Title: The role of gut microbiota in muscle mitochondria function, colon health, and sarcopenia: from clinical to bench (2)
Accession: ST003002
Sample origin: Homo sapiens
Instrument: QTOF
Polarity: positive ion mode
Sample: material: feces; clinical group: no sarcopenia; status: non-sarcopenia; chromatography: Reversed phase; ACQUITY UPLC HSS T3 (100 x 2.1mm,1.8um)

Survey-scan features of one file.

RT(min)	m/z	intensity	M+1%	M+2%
2.12	230.113	1.2e3	-	-
2.14	271.081	3.3e3	14	-
2.14	293.063	2.2e3	14	-
2.15	311.073	2.2e3	-	-
2.15	237.160	2.0e3	-	-
2.15	127.039	1.5e3	-	-
2.16	455.115	2.6e3	-	-
2.17	231.170	6.8e3	10	-
2.17	238.071	1.2e3	-	-
2.18	473.105	3.5e3	22	-
2.18	173.165	1.5e3	-	-
2.18	417.138	1.3e3	-	-
2.18	147.081	1.1e3	-	-
2.20	182.081	1.2e3	-	-
2.21	230.118	2.4e3	20	-
2.22	111.044	2.0e4	4	-
2.22	225.074	8.8e3	9	-
2.22	284.197	3.9e3	13	-
2.22	83.050	3.5e3	-	-
2.22	450.160	2.3e3	18	-
2.22	103.039	2.1e3	-	-
2.22	237.123	5.6e3	13	-
2.22	255.134	4.0e3	14	-
2.22	175.123	1.7e3	-	-
2.22	148.112	1.7e3	-	-
2.23	279.108	1.9e3	-	-
2.24	384.167	1.1e3	-	-
2.25	188.066	3.6e3	-	-
2.25	209.079	2.9e3	-	-
2.25	151.075	1.9e3	-	-
2.25	245.088	1.5e3	-	-
2.26	185.129	1.3e3	-	-
2.27	501.156	2.3e3	23	-
2.27	162.055	2.0e3	-	-
2.27	208.061	1.5e3	-	-
2.27	187.144	1.4e3	-	-
2.28	240.134	1.5e3	-	-
2.30	266.113	1.9e3	-	-
2.30	272.233	1.4e3	-	-
2.31	275.110	1.7e3	-	-
2.34	267.171	4.1e5	11	1
2.34	250.144	1.1e4	12	-
2.34	137.060	4.6e3	9	-
2.34	72.081	2.5e3	-	-
2.35	237.160	7.3e3	12	-
2.36	210.129	4.5e3	13	-
2.36	192.096	4.5e3	-	-
2.36	193.102	2.2e3	-	-
2.38	261.131	3.4e4	6	-
2.38	239.149	2.1e4	7	-
2.38	188.071	4.7e3	11	-
2.38	205.097	2.9e3	11	-
2.38	277.105	2.5e3	-	-
2.38	256.175	2.1e3	-	-
2.40	231.170	1.7e3	-	-
2.43	200.047	9.9e3	9	28
2.43	154.042	7.9e3	6	24
2.45	279.206	1.3e3	-	-
2.46	271.081	4.7e3	14	-
2.46	293.063	3.1e3	-	-
2.46	251.089	1.1e3	-	-
2.48	345.130	1.1e3	-	-
2.49	459.146	5.5e3	16	-
2.49	454.191	1.5e3	26	-
2.51	380.134	7.0e3	16	-
2.51	160.079	2.0e3	-	-
2.54	272.233	1.9e3	-	-
2.56	303.228	1.1e3	-	-
2.57	450.172	1.2e3	32	-
2.60	310.166	1.3e3	-	-
2.61	207.149	5.4e3	-	-
2.62	319.136	2.1e3	-	-
2.62	245.186	1.4e3	-	-
2.62	309.193	3.0e4	10	1
2.63	336.228	2.1e3	21	-
2.63	153.091	1.1e3	-	-
2.65	265.155	3.7e3	16	-
2.67	305.157	3.3e4	8	2
2.67	300.202	1.8e4	9	-
2.67	283.175	1.4e4	9	-
2.67	321.131	2.8e3	15	-
2.67	319.151	2.5e3	16	-
2.68	248.114	2.8e3	-	-
2.69	339.202	2.3e3	18	-
2.74	260.103	1.2e3	-	-
2.76	323.207	4.8e3	16	-
2.76	114.091	3.6e3	-	-
2.76	120.081	1.3e3	-	-
2.77	268.118	2.6e3	-	-
2.77	245.185	2.0e3	-	-
2.77	210.112	1.3e3	-	-
2.78	265.155	2.4e3	16	-
2.78	402.115	1.2e3	-	-
2.79	578.278	3.1e3	25	-
2.79	418.170	2.2e3	20	-
2.80	556.297	2.6e3	21	-
2.80	423.126	2.3e3	21	-
2.81	298.097	6.6e3	12	-
2.81	136.062	1.4e3	-	-
2.83	196.096	2.3e3	-	-
2.83	380.133	1.8e3	-	-
2.83	130.159	1.7e3	-	-
2.83	256.190	1.2e3	-	-
2.85	218.175	4.6e3	11	-
2.86	472.243	1.2e3	31	-
2.87	474.259	6.8e3	22	-
2.87	307.176	2.5e3	16	-
2.89	344.228	2.2e4	10	-
2.89	349.183	1.6e4	10	-
2.89	327.201	4.7e3	11	-
2.89	365.156	2.2e3	24	-
2.92	303.134	1.6e3	20	-
2.93	234.133	3.1e3	-	-
2.93	331.165	2.0e3	-	-
2.93	256.116	1.3e3	-	-
2.93	337.186	1.2e3	-	-
2.95	187.180	1.6e3	-	-
2.96	266.175	2.2e3	-	-
2.97	271.238	4.1e3	15	-
2.98	169.049	2.7e3	-	-
2.99	195.089	1.9e3	-	-
3.00	245.186	1.6e3	-	-
3.03	209.154	1.2e3	-	-
3.04	110.065	1.3e4	6	-
3.04	82.070	2.2e3	-	-
3.04	113.097	2.2e3	-	-
3.04	185.097	2.2e3	-	-
3.06	221.165	6.5e3	13	-
3.07	229.097	1.4e3	-	-
3.08	388.254	1.6e4	13	3
3.08	393.209	8.0e3	14	-
3.08	231.113	3.0e3	17	-
3.08	409.183	1.4e3	-	-
3.08	275.138	1.4e3	-	-
3.08	371.227	1.4e3	-	-
3.08	158.097	1.2e3	-	-
3.09	127.007	2.1e3	-	-
3.15	387.156	2.2e3	-	-
3.16	252.134	1.3e3	-	-
3.18	231.112	1.3e3	-	-
3.19	342.170	1.6e3	27	-
3.20	418.170	4.1e3	20	-
3.20	423.126	3.0e3	19	-
3.20	225.111	1.2e3	-	-
3.23	180.979	1.2e3	-	-
3.24	158.118	1.4e3	-	-
3.24	167.107	1.3e3	-	-
3.25	432.280	1.0e4	16	-
3.25	437.235	4.5e3	21	-
3.25	269.174	1.1e3	-	-
3.27	274.144	3.2e3	19	-
3.30	343.129	4.5e3	12	-
3.30	191.085	2.1e3	-	-
3.31	235.182	8.7e5	12	1
3.31	293.099	2.3e3	13	-
3.32	86.097	4.1e4	3	-
3.32	257.163	3.4e3	15	-
3.36	188.128	1.2e3	-	-
3.36	170.117	1.1e3	-	-
3.37	442.270	2.2e4	17	2
3.39	476.306	7.8e3	16	-
3.39	481.261	3.0e3	16	-
3.39	163.075	1.2e3	-	-
3.45	232.154	1.7e3	-	-
3.45	254.137	1.3e3	-	-
3.48	209.081	1.2e3	-	-
3.51	520.332	5.5e3	19	-
3.51	525.287	2.2e3	24	-
3.52	267.120	1.5e3	-	-
3.53	146.060	1.4e3	-	-
3.54	321.218	3.2e4	12	2
3.54	209.117	1.1e3	-	-
3.60	337.090	1.2e3	-	-
3.63	564.358	3.7e3	21	-
3.63	569.313	1.3e3	-	-
3.64	323.110	2.2e3	-	-
3.65	177.164	3.0e3	-	-
3.65	213.185	2.4e3	-	-
3.65	195.175	1.6e3	-	-
3.67	170.117	3.4e3	-	-
3.67	188.128	1.6e3	-	-
3.68	156.102	1.6e3	-	-
3.68	167.107	1.2e3	-	-
3.70	211.133	1.8e3	-	-
3.74	608.384	2.5e3	30	-
3.77	333.131	1.2e3	-	-
3.83	652.410	1.8e3	27	-
3.84	256.964	1.2e3	-	-
3.87	528.297	1.8e3	32	-
3.87	510.287	1.2e3	43	-
3.88	134.060	2.0e3	-	-
3.88	269.142	1.3e3	-	-
3.89	257.090	3.1e3	15	-
3.90	235.108	4.6e3	11	-
3.91	696.436	1.1e3	-	-
3.93	335.163	1.8e3	-	-
3.94	357.146	1.5e4	11	3
3.94	205.101	3.2e3	-	-
3.94	339.191	3.1e3	19	11
3.94	205.018	2.2e3	-	-
